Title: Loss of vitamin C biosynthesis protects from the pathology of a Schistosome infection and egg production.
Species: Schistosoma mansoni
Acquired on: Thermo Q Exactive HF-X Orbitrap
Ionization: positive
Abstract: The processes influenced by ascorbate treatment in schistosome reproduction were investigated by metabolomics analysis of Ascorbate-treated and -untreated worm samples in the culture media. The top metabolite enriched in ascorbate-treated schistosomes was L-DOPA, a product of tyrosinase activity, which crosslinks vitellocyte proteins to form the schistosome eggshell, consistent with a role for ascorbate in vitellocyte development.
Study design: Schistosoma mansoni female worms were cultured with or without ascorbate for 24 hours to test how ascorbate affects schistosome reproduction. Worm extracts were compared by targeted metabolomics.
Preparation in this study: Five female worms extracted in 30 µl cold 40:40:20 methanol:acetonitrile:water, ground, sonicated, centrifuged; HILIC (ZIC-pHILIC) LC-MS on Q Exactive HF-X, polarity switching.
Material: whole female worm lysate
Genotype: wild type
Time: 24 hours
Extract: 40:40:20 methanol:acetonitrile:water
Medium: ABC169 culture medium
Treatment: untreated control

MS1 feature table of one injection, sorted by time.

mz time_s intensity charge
74.097 138 5.7e5 -
221.034 138 3.2e5 -
274.273 138 2.9e5 -
179.125 138 2.7e5 -
100.112 138 2.5e5 -
204.101 138 1.9e5 -
179.081 138 1.7e5 -
194.153 138 1.6e5 -
105.954 138 1.5e5 -
192.138 138 1.3e5 -
805.553 140 2.5e5 -
502.372 140 2.5e5 -
155.154 140 2.4e5 -
877.661 140 2.2e5 -
236.122 140 1.9e5 -
798.596 140 1.7e5 -
231.143 140 1.6e5 -
90.065 140 1.6e5 -
192.159 141 9.2e5 -
313.320 141 7.3e5 -
706.535 141 6.4e5 -
162.112 141 4.7e5 -
176.127 141 4.2e5 -
138.056 141 3.3e5 -
158.154 141 2.6e5 -
136.075 141 2.1e5 -
752.556 141 2.1e5 -
536.164 141 1.8e5 -
370.294 141 1.5e5 -
118.098 141 1.5e5 -
119.114 141 1.3e5 -
90.055 142 2.0e6 -
253.117 142 6.1e5 -
175.107 142 3.6e5 -
750.542 142 3.3e5 -
195.087 142 2.3e5 -
172.152 142 1.7e5 -
113.107 142 1.4e5 -
187.126 142 1.3e5 -
570.456 142 1.2e5 -
338.340 142 1.2e5 -
118.062 143 1.8e6 -
747.607 143 4.6e5 -
117.102 143 2.5e5 -
302.195 143 2.4e5 -
376.258 143 2.3e5 -
744.552 143 2.1e5 -
166.046 143 1.7e5 -
97.076 143 1.6e5 -
115.075 143 1.4e5 -
405.209 143 1.4e5 -
95.085 144 2.7e5 -
314.324 144 2.6e5 -
763.593 144 2.5e5 -
195.137 144 1.9e5 -
246.133 144 1.7e5 -
599.387 144 1.6e5 -
310.309 144 1.5e5 -
98.060 144 1.3e5 -
119.085 144 1.2e5 -
118.079 145 7.2e5 -
119.092 145 3.6e5 -
769.592 145 1.8e5 -
846.539 145 1.4e5 -
166.097 146 4.6e5 -
554.440 146 2.1e5 -
120.093 146 2.0e5 -
664.455 146 2.0e5 -
602.372 146 1.6e5 -
485.357 146 1.6e5 -
158.040 146 1.6e5 -
136.021 146 1.5e5 -
156.101 146 1.4e5 -
255.158 149 2.9e5 -
751.544 149 1.9e5 -
260.160 149 1.7e5 -
72.081 149 1.7e5 -
798.536 149 1.4e5 -
70.065 149 1.4e5 -
98.984 149 1.2e5 -
124.087 150 3.5e5 -
865.648 150 2.2e5 -
228.195 150 1.7e5 -
77.843 150 1.2e5 -
119.114 150 1.2e5 -
208.169 151 2.9e5 -
199.180 151 2.4e5 -
127.123 152 1.3e6 -
130.086 152 1.2e6 -
766.535 152 3.7e5 -
899.645 152 3.2e5 -
141.071 152 1.3e5 -
103.956 153 2.4e5 -
766.572 153 1.6e5 -
748.610 153 1.6e5 -
526.430 153 1.5e5 -
186.055 153 1.5e5 -
336.192 153 1.2e5 -
546.398 154 2.5e5 -
172.152 154 1.4e5 -
213.159 154 1.3e5 -
118.110 156 2.1e6 -
769.555 156 3.6e5 -
400.253 156 2.4e5 -
166.090 156 1.4e5 -
233.914 157 5.7e5 -
200.200 158 1.3e6 1
123.080 158 6.0e5 -
354.284 158 4.0e5 -
118.089 159 2.5e6 -
458.346 159 2.6e5 -
143.117 159 1.8e5 -
258.278 160 8.7e5 1
781.620 160 7.8e5 -
735.569 160 5.9e5 -
160.133 160 4.1e5 -
195.087 160 1.7e5 -
165.102 161 2.0e6 -
230.139 161 1.5e6 -
120.065 161 1.5e6 -
783.635 161 1.1e6 1
689.557 161 4.6e5 -
145.985 161 4.0e5 -
314.305 161 3.5e5 -
703.573 162 2.0e6 1
729.589 162 1.3e6 1
604.431 162 4.8e5 -
423.429 163 2.2e6 -
608.463 163 2.2e6 1
675.541 163 2.0e6 1
252.268 163 2.0e6 -
641.448 163 1.7e6 1
606.447 163 1.5e6 -
242.283 163 1.4e6 -
734.567 163 1.2e6 -
755.603 163 1.1e6 1
746.603 163 1.1e6 -
285.289 163 1.1e6 -
673.525 163 1.0e6 -
286.273 163 9.8e5 -
264.268 163 9.6e5 -
428.372 163 9.2e5 -
574.385 163 7.6e5 -
296.294 163 7.5e5 -
600.401 163 6.6e5 -
785.650 163 5.8e5 -
634.478 163 5.8e5 -
205.118 163 4.7e5 -
262.252 163 4.5e5 -
536.407 163 4.3e5 -
399.357 163 4.3e5 -
464.385 163 4.3e5 -
227.174 163 3.4e5 -
719.568 163 3.3e5 -
328.320 163 3.0e5 -
77.809 163 2.3e5 -
576.400 165 2.4e6 -
568.338 165 2.4e6 -
330.336 165 2.2e6 1
562.325 165 2.0e6 1
1017.685 165 2.0e6 -
538.386 165 2.0e6 1
371.326 165 1.9e6 -
80.049 165 1.9e6 -
434.338 165 1.8e6 -
245.185 165 1.7e6 -
149.074 165 1.6e6 -
580.432 165 1.6e6 -
254.247 165 1.5e6 -
536.370 165 1.5e6 -
176.070 165 1.5e6 -
569.342 165 1.5e6 -
310.139 165 1.5e6 -
206.138 165 1.4e6 -
97.039 165 1.3e6 -
408.323 165 1.3e6 -
124.052 165 1.2e6 -
538.422 165 1.2e6 -
161.091 165 1.2e6 -
639.432 165 1.1e6 -
96.044 165 1.1e6 -
377.202 165 1.1e6 -
380.330 165 1.0e6 -
426.356 165 1.0e6 -
757.619 165 7.9e5 1
136.075 165 7.7e5 -
190.143 165 7.6e5 -
119.060 165 6.8e5 -
300.469 165 6.0e5 -
77.866 165 4.8e5 -
77.821 165 4.4e5 -
80.333 165 3.4e5 -
225.394 166 1.5e6 -
613.416 166 1.4e6 -
534.294 166 1.3e6 -
125.071 166 1.2e6 -
494.359 166 1.1e6 -
444.367 166 1.0e6 -
478.328 166 9.5e5 -
171.112 166 8.4e5 -
